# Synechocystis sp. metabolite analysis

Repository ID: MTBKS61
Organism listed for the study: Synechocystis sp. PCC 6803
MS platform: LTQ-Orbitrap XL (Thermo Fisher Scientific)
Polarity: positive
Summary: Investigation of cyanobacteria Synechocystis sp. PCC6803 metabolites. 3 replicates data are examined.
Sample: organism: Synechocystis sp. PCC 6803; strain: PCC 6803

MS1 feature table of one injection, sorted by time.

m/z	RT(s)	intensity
757.199	1400	3.4e4
1143.526	1400	3.0e4
661.000	1403	1.4e5
571.070	1403	5.1e4
620.010	1403	3.9e4
266.232	1403	3.6e4
625.115	1403	3.4e4
260.097	1406	1.2e5
588.176	1406	6.3e4
519.187	1406	3.6e4
235.176	1409	7.3e4
403.030	1409	4.7e4
378.043	1409	3.9e4
246.091	1409	3.5e4
274.103	1409	3.0e4
291.130	1413	8.7e4
596.168	1413	7.4e4
241.031	1413	5.4e4
185.540	1413	3.1e4
542.170	1416	7.7e4
605.155	1416	7.5e4
615.404	1416	7.5e4
211.142	1416	5.1e4
838.926	1416	4.7e4
578.120	1419	6.8e4
562.837	1419	3.5e4
600.102	1419	3.1e4
279.570	1422	1.8e5
1360.759	1422	6.8e4
176.562	1422	3.3e4
167.092	1423	2.0e5
679.105	1423	1.3e5
1127.482	1423	6.9e4
701.087	1423	5.8e4
689.060	1423	3.5e4
616.407	1423	3.3e4
554.194	1425	1.7e5
307.057	1425	1.5e5
307.034	1425	7.5e4
298.568	1425	6.5e4
437.098	1425	5.1e4
1242.223	1425	3.3e4
307.110	1427	2.0e5
857.428	1427	1.8e5
307.059	1427	1.7e5
637.137	1427	1.4e5
307.106	1427	1.3e5
309.079	1427	1.0e5
307.573	1427	1.0e5
319.062	1427	1.0e5
610.624	1427	9.3e4
215.049	1427	9.2e4
1291.257	1427	7.4e4
1021.261	1427	6.9e4
307.137	1427	5.6e4
845.933	1427	5.2e4
307.031	1427	5.0e4
307.026	1427	4.9e4
307.019	1427	4.4e4
949.048	1427	4.1e4
326.558	1427	4.0e4
1128.985	1427	4.0e4
607.580	1427	3.3e4
307.317	1427	3.3e4
339.058	1427	3.0e4
1247.294	1429	2.1e5
1225.813	1429	1.8e5
639.615	1429	1.2e5
1220.241	1429	1.1e5
941.217	1429	1.0e5
1236.302	1429	7.6e4
275.567	1429	7.0e4
711.126	1429	6.6e4
637.080	1429	6.5e4
651.115	1429	6.0e4
613.110	1429	6.0e4
335.040	1429	5.9e4
1423.070	1429	4.7e4
1153.098	1429	4.7e4
613.202	1429	4.6e4
280.072	1429	4.6e4
599.168	1429	3.7e4
1532.388	1429	3.5e4
308.064	1429	3.3e4
1423.568	1429	3.2e4
333.539	1431	2.1e5
484.117	1431	1.5e5
307.062	1431	1.4e5
946.195	1431	1.4e5
307.054	1431	1.2e5
916.700	1431	9.8e4
308.091	1431	9.7e4
307.115	1431	9.5e4
152.584	1431	8.2e4
632.133	1431	8.1e4
307.125	1431	7.5e4
613.660	1431	7.3e4
307.042	1431	7.1e4
1127.984	1431	6.7e4
307.122	1431	6.7e4
